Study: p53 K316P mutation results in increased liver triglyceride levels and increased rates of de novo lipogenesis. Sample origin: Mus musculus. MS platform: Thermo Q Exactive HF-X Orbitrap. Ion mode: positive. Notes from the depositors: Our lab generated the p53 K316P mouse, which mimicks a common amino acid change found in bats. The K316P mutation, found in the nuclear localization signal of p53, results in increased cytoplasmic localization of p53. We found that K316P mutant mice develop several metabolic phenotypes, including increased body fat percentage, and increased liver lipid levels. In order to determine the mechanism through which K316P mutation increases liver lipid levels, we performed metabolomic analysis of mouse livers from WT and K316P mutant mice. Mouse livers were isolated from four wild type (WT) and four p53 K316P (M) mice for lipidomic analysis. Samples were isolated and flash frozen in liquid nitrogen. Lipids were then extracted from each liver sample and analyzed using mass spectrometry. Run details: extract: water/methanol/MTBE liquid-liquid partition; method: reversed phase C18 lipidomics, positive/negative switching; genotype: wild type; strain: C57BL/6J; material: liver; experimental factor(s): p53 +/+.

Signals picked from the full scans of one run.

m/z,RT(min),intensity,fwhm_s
865.670,13.71,1.1e7,4
914.819,13.71,9.7e6,8
929.839,13.71,5.3e6,8
218.698,13.74,1.4e7,24
263.237,13.74,1.2e7,7
767.620,13.74,6.5e6,13
861.733,13.76,2.5e7,8
1749.494,13.76,2.2e7,8
1775.505,13.76,2.1e7,9
617.514,13.76,1.4e7,7
1723.475,13.76,1.1e7,13
981.867,13.78,2.0e7,7
1800.508,13.80,1.9e7,9
835.718,13.80,1.7e7,15
1352.376,13.80,1.6e7,8
1350.373,13.80,1.2e7,5
261.221,13.80,4.4e6,13
578.514,13.83,1.6e7,5
311.237,13.83,1.5e7,7
885.734,13.83,1.4e7,5
990.849,13.85,2.6e7,8
1004.864,13.85,1.4e7,8
1773.491,13.85,9.4e6,15
962.816,13.85,8.5e6,8
967.715,13.85,5.6e6,8
338.277,13.85,3.7e6,8
940.835,13.87,2.8e7,18
1471.037,13.87,2.3e7,9
1427.997,13.89,3.1e7,8
954.848,13.89,2.2e7,18
891.684,13.89,2.1e7,7
1475.995,13.89,1.8e7,9
1497.055,13.89,1.7e7,5
1445.024,13.89,1.2e7,7
673.519,13.89,9.4e6,5
1506.043,13.89,8.1e6,4
841.728,13.92,3.2e7,5
867.743,13.92,2.5e7,7
585.488,13.92,2.2e7,5
863.708,13.92,2.1e7,5
677.550,13.92,1.9e7,4
889.725,13.92,1.8e7,4
958.792,13.92,1.8e7,11
1502.006,13.92,1.7e7,9
969.727,13.92,1.2e7,5
630.553,13.92,9.2e6,5
977.757,13.92,8.8e6,7
1018.879,13.92,7.1e6,8
943.715,13.94,3.1e7,8
1019.881,13.94,9.2e6,8
963.815,13.94,5.5e6,12
892.743,13.94,4.7e6,7
1033.901,13.94,4.5e6,5
992.864,13.96,3.2e7,8
1006.881,13.96,2.4e7,8
1801.521,13.96,1.7e7,7
1827.539,13.96,8.9e6,9
243.288,13.96,7.0e6,9
1833.494,13.96,5.6e6,5
980.865,13.98,2.9e7,7
1776.508,13.98,2.4e7,5
1024.831,13.98,1.7e7,12
269.226,13.98,1.7e7,7
287.237,13.98,1.2e7,5
218.695,13.98,1.1e7,8
1781.464,13.98,9.0e6,5
861.732,13.98,8.5e6,7
1806.475,13.98,7.4e6,5
521.456,14.01,2.8e7,8
1425.394,14.01,2.4e7,5
1427.388,14.01,2.2e7,5
957.791,14.01,2.2e7,11
960.801,14.01,1.6e7,5
939.817,14.01,9.0e6,8
590.523,14.01,7.1e6,5
1701.494,14.05,2.3e7,7
1732.459,14.05,1.0e7,11
863.751,14.07,2.1e7,10
617.513,14.07,8.2e6,16
615.536,14.07,4.4e6,9
263.237,14.10,1.3e7,8
893.699,14.12,2.8e7,18
1734.467,14.12,9.1e6,12
911.788,14.17,2.6e7,11
1778.528,14.17,1.5e7,8
1804.541,14.17,7.9e6,7
1758.479,14.17,7.1e6,12
1498.412,14.19,1.5e7,5
943.719,14.19,9.6e6,7
1430.012,14.19,9.4e6,8
1733.464,14.19,8.8e6,14
1451.995,14.19,8.2e6,12
311.237,14.19,5.8e6,7
1006.880,14.19,5.6e6,10
953.758,14.21,3.3e7,8
597.488,14.21,2.8e7,11
956.865,14.21,2.3e7,20
647.503,14.21,1.9e7,7
901.725,14.21,1.3e7,8
992.863,14.21,8.8e6,7
